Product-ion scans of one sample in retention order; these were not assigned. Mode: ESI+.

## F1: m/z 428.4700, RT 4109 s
340.385, 100
358.395, 78
428.473, 72
339.381, 71
357.392, 54
338.378, 15
341.395, 10
342.400, 9
356.389, 6
384.446, 5
383.445, 2
114.127, 2

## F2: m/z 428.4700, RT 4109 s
384.668, 100
383.658, 82
359.417, 80
385.335, 42
129.161, 25

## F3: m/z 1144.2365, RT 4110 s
593.814, 100
592.799, 69
1127.359, 67
579.785, 50
578.926, 50
566.920, 47
567.856, 39
558.708, 37
557.695, 32
552.794, 30
553.887, 29
584.754, 28
532.540, 23
542.631, 21
568.726, 18
583.680, 15
892.837, 15
612.655, 14
1085.362, 13
1128.490, 12
585.718, 12
858.940, 11
594.558, 10
487.656, 10
603.832, 9
1013.444, 9
556.859, 9
534.549, 8

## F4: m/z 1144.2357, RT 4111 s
592.847, 100
578.888, 91
1126.377, 63
567.000, 57
557.683, 51
583.813, 27
552.838, 24
1127.367, 23
713.923, 23
535.644, 18
891.986, 16
487.888, 14
1084.383, 14
591.880, 14
559.732, 13
661.974, 13
984.144, 13
1088.312, 13
1032.329, 13
515.553, 12
1082.921, 12
1068.501, 12
919.862, 11
560.673, 11
800.072, 11
603.722, 11
941.336, 10
623.635, 10

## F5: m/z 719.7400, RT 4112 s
662.846, 100
701.938, 85
663.824, 50
700.933, 42
578.719, 20
661.855, 18
702.938, 15
683.918, 12
659.879, 9
525.777, 6
660.870, 5
658.878, 5
184.178, 5
645.960, 4
577.945, 4
674.036, 4
691.905, 3
685.952, 3
689.967, 3
435.680, 3
434.679, 3
688.061, 3
664.591, 3
690.989, 3
675.026, 3
647.935, 3
686.944, 2
575.822, 2

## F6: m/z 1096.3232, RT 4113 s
1079.226, 100
1065.072, 40
1037.320, 33
758.852, 32
1080.344, 30
757.887, 28
605.812, 23
732.885, 17
604.788, 17
1021.274, 16
1039.254, 16
1035.421, 13
731.809, 13
829.001, 12
1038.293, 12
494.556, 11
487.457, 10
978.232, 10
633.792, 10
1062.196, 9
512.717, 9
537.657, 9
998.221, 9
562.724, 8
603.798, 8
922.995, 8
783.822, 7
1005.557, 7

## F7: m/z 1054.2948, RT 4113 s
184.073, 100
355.070, 42
299.061, 34
149.045, 32
221.084, 29
359.030, 25
225.043, 23
356.071, 19
341.018, 16
285.009, 16
239.095, 16
300.062, 15
281.052, 14
360.026, 12
167.056, 9
415.032, 8
240.094, 7
171.131, 7
344.976, 7
649.343, 7
858.627, 6
141.015, 6
701.201, 6
150.044, 6
94.889, 6
323.733, 6
695.496, 6
1020.657, 5

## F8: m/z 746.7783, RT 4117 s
731.008, 100
731.926, 44
690.943, 28
730.315, 18
554.934, 13
705.756, 11
607.814, 10
713.053, 9
184.089, 7
688.840, 7
704.046, 4
692.896, 4
553.925, 3
703.021, 3
591.081, 3
625.723, 3
714.087, 3
632.900, 3
715.036, 3
492.679, 3
705.086, 2
717.052, 2
651.893, 2
689.942, 2
691.923, 2

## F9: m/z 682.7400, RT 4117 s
682.744, 100
551.593, 28
143.107, 24
125.096, 19
123.117, 16
95.085, 13
97.101, 13
169.015, 12
109.102, 11
403.051, 11
470.691, 11
403.020, 11
482.577, 10
450.477, 9
363.367, 9
652.431, 9
581.748, 9
106.914, 9
542.608, 9
166.072, 9
250.731, 9
114.106, 8
113.145, 8

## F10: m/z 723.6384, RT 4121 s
264.268, 100
662.718, 88
97.101, 82
663.715, 69
578.622, 64
356.384, 61
95.085, 58
606.662, 58
704.757, 54
109.101, 48
111.116, 44
151.149, 43
705.630, 41
229.796, 39
583.546, 37
184.073, 37
358.143, 37
412.781, 37
149.057, 36

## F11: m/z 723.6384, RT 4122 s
705.873, 100
704.915, 76
578.843, 25
706.769, 23
665.875, 22
667.853, 20
606.901, 20
662.929, 18
664.029, 16
687.973, 16
625.711, 12
679.783, 11
660.965, 11
596.468, 10
665.146, 9
592.852, 7
677.835, 7
680.794, 7
597.473, 7
691.879, 7
424.759, 6
647.993, 6
607.837, 5
659.960, 5
569.708, 5
667.028, 5
638.152, 5
368.437, 5

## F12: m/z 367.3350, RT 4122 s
159.121, 100
241.298, 82
145.133, 76
349.416, 72
255.300, 58
133.085, 47
311.368, 43
173.203, 40
213.246, 39
227.266, 37
187.196, 28
199.250, 27
283.309, 22
111.118, 21
233.295, 21
301.373, 19
245.296, 19
185.208, 18
325.400, 18
105.114, 16
205.221, 16
131.103, 16
193.177, 15
297.354, 14
81.061, 13
119.126, 11
97.122, 9
107.126, 8

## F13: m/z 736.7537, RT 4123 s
719.053, 100
701.892, 50
673.926, 50
720.088, 36
480.668, 20
678.970, 17
683.961, 17
718.286, 15
700.950, 14
327.379, 8
341.383, 8
676.997, 8
610.730, 8
704.970, 7
681.000, 7
453.694, 6
285.298, 6
257.299, 5
695.033, 5
495.705, 5
239.298, 5
702.812, 5
680.081, 5
609.704, 5
595.868, 5
605.881, 4
660.947, 4
439.671, 4

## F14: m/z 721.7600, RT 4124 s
703.909, 100
702.982, 59
704.879, 41
595.493, 28
662.924, 23
686.069, 13
661.862, 13
663.930, 13
184.122, 11
679.667, 10
686.967, 9
665.832, 8
664.899, 7
469.420, 7
623.837, 6
676.926, 6
596.515, 6
693.184, 5
690.954, 5
674.958, 5
220.254, 5
660.877, 5
259.090, 5
651.835, 4
217.090, 4
675.986, 4
689.932, 4
604.741, 4

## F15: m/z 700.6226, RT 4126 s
682.930, 100
681.969, 59
390.430, 23
683.854, 22
568.995, 20
554.912, 14
642.882, 14
641.877, 10
569.891, 10
567.968, 10
601.891, 9
655.023, 9
555.859, 8
668.956, 8
640.869, 7
553.903, 7
643.821, 7
637.087, 7
644.995, 7
362.447, 6
537.741, 6
584.794, 6
600.911, 6
665.072, 6
664.007, 5
653.921, 5
659.006, 5
602.936, 5

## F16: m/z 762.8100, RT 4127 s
184.073, 100
185.077, 18
762.819, 12
662.680, 10
186.078, 7
125.000, 6
605.621, 3
123.117, 3
744.800, 3
138.128, 2
109.101, 2
95.086, 2

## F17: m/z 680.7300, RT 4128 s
680.727, 100
356.389, 11
662.728, 1

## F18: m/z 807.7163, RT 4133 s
790.105, 100
751.878, 43
749.940, 36
789.210, 36
550.851, 19
790.970, 17
555.734, 15
551.852, 14
536.831, 13
773.076, 12
534.900, 10
508.760, 10
684.080, 9
772.188, 8
748.991, 8
747.861, 7
583.881, 6
777.978, 6
547.681, 6
525.771, 6
695.793, 5
535.852, 5
548.735, 5
527.826, 5
495.744, 5
521.701, 5

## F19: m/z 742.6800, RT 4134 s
496.650, 100
525.672, 99
524.711, 69
724.952, 67
723.942, 48
553.698, 31
523.785, 18
552.730, 17
601.820, 17
684.928, 15
440.535, 14
683.890, 10
526.306, 7
682.881, 6
686.892, 6
685.956, 5
551.794, 5
725.887, 5
498.656, 4
707.010, 3
711.059, 3
696.991, 3
681.885, 3
699.881, 3
554.546, 2
474.847, 2
697.986, 2
726.950, 2

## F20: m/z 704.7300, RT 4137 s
686.944, 100
687.998, 55
685.971, 24
648.869, 10
668.980, 9
184.196, 7
645.103, 6
669.986, 6
647.001, 4
658.956, 4
672.959, 4
667.986, 3
564.023, 3
644.235, 3
364.675, 3
574.870, 3
646.297, 3
562.911, 3
575.836, 2
688.935, 2
560.832, 2
436.777, 2
630.916, 2
419.923, 2

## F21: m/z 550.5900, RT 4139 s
300.458, 100

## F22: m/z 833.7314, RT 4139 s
816.031, 100
815.081, 40
817.029, 30
777.940, 17
534.755, 10
775.942, 9
798.102, 9
773.887, 8
648.835, 8
802.179, 7
799.027, 6
721.933, 6
788.352, 5
707.919, 5
547.781, 5
774.896, 5
763.107, 5
184.148, 5
578.742, 4
819.062, 4
535.799, 4
505.718, 4
523.701, 4
548.828, 4
637.688, 4
479.499, 4
758.053, 4
533.670, 4

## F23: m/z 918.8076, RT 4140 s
619.746, 100
884.038, 83
902.061, 76
603.762, 63
601.760, 50
901.298, 24
573.695, 12
599.714, 12
900.247, 11
617.795, 8
521.633, 8
493.676, 7
866.116, 6
477.585, 6
623.762, 5
597.693, 5
621.721, 4
591.643, 4
605.783, 4
859.129, 4
625.805, 4
645.736, 4
647.860, 4
817.995, 3
861.121, 3
604.739, 3
603.112, 3
759.903, 3

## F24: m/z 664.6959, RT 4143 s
629.870, 100
608.607, 79
646.932, 78
647.858, 48
606.914, 29
607.754, 13
611.880, 11
618.776, 11
629.107, 10
552.496, 9
646.003, 7
590.905, 6
635.019, 5
630.767, 5
604.839, 4
636.009, 4
551.637, 4
357.717, 3
637.009, 3
648.818, 2
322.731, 2

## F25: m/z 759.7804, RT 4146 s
742.028, 100
714.017, 22
741.195, 17
703.896, 17
184.109, 11
724.022, 10
742.937, 9
503.540, 7
699.996, 7
531.756, 6
728.063, 5
702.016, 5
642.886, 4
703.069, 4
683.863, 3
281.307, 3
685.960, 3
504.521, 3
185.078, 3
725.056, 3
730.141, 2
429.350, 2
618.930, 2
517.822, 2
505.452, 2

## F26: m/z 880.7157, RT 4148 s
863.967, 100
863.197, 24
824.943, 23
197.182, 17
455.355, 13
845.996, 13
713.638, 13
862.153, 12
823.947, 10
581.677, 10
769.587, 9
637.549, 8
535.703, 8
739.830, 8
609.829, 7
237.245, 7
657.569, 7
399.306, 6
643.718, 5
511.411, 5
566.877, 5
587.525, 4
585.712, 4
635.872, 4
679.893, 4
611.832, 4
571.786, 4
567.740, 4

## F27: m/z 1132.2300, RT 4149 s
580.639, 100
552.607, 95
296.331, 27
566.623, 8
324.362, 7
562.628, 7
534.597, 6
268.300, 4
352.394, 3
300.325, 2

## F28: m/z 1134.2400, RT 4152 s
553.610, 100
581.641, 96
552.607, 49
582.645, 48
580.638, 46
554.614, 44
296.331, 30
297.334, 20
324.362, 7
563.628, 7
325.366, 5
300.326, 4
535.600, 4
268.300, 4
534.598, 4
536.603, 3
352.393, 3
353.397, 3
564.637, 3
562.629, 3
298.336, 3
269.304, 2

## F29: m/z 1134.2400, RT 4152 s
581.880, 100
553.844, 88
582.851, 52
552.862, 47
580.899, 47
554.836, 41
583.748, 2

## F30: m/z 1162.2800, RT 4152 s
581.641, 100
580.638, 51
582.645, 48

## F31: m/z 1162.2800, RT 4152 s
581.943, 100
581.219, 82
582.747, 55
583.841, 3

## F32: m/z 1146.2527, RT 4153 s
566.623, 100
580.639, 100
567.626, 100
581.642, 96
296.331, 2
324.363, 2

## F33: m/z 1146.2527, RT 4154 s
581.825, 100
580.842, 96
566.824, 95
567.807, 92
568.725, 3
583.035, 2

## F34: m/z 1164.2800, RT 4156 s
582.645, 100
581.641, 66
583.648, 66
580.639, 17
584.651, 17
564.632, 2

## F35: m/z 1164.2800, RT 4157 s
582.860, 100
581.883, 69
583.840, 68
584.834, 19
580.865, 17

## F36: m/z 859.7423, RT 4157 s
184.073, 100
447.944, 7
823.817, 7
108.883, 6
106.852, 6
844.178, 6
348.830, 6
139.829, 6
448.915, 6
104.849, 5
95.084, 5
392.216, 5

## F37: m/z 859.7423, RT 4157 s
842.125, 100
804.000, 32
841.198, 31
843.009, 24
824.139, 19
802.006, 17
800.090, 16
828.197, 14
674.945, 12
803.131, 10
759.684, 9
786.051, 8
771.046, 8
547.799, 8
801.040, 8
184.208, 7
549.841, 6
718.959, 6
562.958, 6
603.834, 6
535.705, 6
783.985, 6
575.763, 5
814.219, 5
590.856, 5
521.918, 5
565.756, 5
798.155, 5

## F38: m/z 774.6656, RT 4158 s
580.882, 100
757.043, 23
756.043, 15
441.492, 11
757.897, 6
581.665, 4
715.165, 3
184.204, 3
739.186, 2
731.395, 2
730.025, 2
725.611, 2

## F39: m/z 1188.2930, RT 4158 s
608.669, 100
580.638, 98
296.331, 19
352.393, 13
607.657, 11
324.362, 10
300.326, 10
581.642, 9
562.629, 7
590.662, 6
268.299, 6
356.387, 4
328.357, 4
582.646, 4
606.656, 4
272.295, 3

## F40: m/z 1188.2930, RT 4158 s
608.885, 100
580.873, 80
607.897, 10
581.863, 9
606.841, 5
582.844, 4
609.839, 3

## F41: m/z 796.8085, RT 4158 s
684.555, 100
740.617, 62
683.551, 20
131.070, 14
113.060, 10
184.073, 10
628.493, 7
739.617, 5
97.101, 4
95.085, 2
592.002, 2

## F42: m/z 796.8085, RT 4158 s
740.838, 100
779.041, 8
739.876, 8
684.759, 8
523.767, 4
552.672, 2
695.984, 2
780.007, 2

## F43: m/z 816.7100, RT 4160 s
547.613, 100
580.819, 60
799.904, 9
631.715, 9
799.014, 8
543.617, 5
548.321, 5
184.108, 4
798.069, 3
549.571, 2

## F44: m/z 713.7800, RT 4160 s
582.645, 100
581.642, 59
132.138, 21
580.639, 8
133.141, 7

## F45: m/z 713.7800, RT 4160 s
581.888, 100
582.853, 68
580.929, 19
695.932, 3
583.889, 2

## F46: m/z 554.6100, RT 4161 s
535.902, 100
536.910, 10

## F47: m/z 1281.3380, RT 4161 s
1263.376, 100
694.732, 88
722.519, 36
1221.254, 29
678.635, 28
651.833, 26
696.837, 25
668.843, 23
656.811, 21
1264.144, 21
670.703, 20
706.851, 20
1029.037, 19
679.808, 19
1150.317, 17
1113.037, 17
1127.238, 16
1222.891, 14
1265.303, 14
379.376, 14
720.867, 13
596.638, 13
334.334, 13
774.999, 13
652.777, 12
625.500, 12
682.955, 12
666.757, 12

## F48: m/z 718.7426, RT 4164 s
701.933, 100
701.004, 25
577.726, 12
683.957, 9
700.053, 7
662.974, 5
686.947, 3
661.865, 2
661.013, 2
683.000, 2
184.128, 2

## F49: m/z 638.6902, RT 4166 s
95.085, 100
109.101, 92
356.385, 73
353.393, 65
329.364, 65
330.364, 56
383.328, 53
358.391, 52
111.116, 52
162.918, 47
583.421, 47
97.101, 46
127.947, 44
582.590, 42
499.034, 42
149.133, 42
319.078, 41
627.592, 41
236.907, 37
562.595, 37
159.994, 36
100.882, 36
299.318, 35
465.554, 35
516.475, 35

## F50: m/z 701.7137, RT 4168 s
684.923, 100
364.407, 79
683.970, 72
339.402, 18
365.437, 10
644.836, 9
643.866, 9
685.832, 7
645.834, 7
505.657, 7
665.873, 7
666.902, 7
491.655, 6
646.790, 6
642.885, 6
390.476, 6
656.022, 6
492.756, 6
520.786, 6
533.750, 6
436.533, 6
449.650, 6
656.943, 6
584.899, 5
225.268, 5
576.824, 5
548.745, 5
561.768, 5

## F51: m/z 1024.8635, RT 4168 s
561.691, 100
464.480, 70
686.754, 36
714.731, 18
784.816, 16
1007.158, 15
543.671, 7
279.280, 6
562.436, 4
606.768, 4
589.736, 4
712.886, 2
1006.233, 2
760.780, 2

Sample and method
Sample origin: Homo sapiens
MS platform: LTQ Orbitrap Velos
This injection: material: primary human airway epithelial cells; method: lipidomics LC-MS/MS positive mode, HSS T3 column, LTQ Orbitrap Velos; treatment: mock infection; time: 36 h
Data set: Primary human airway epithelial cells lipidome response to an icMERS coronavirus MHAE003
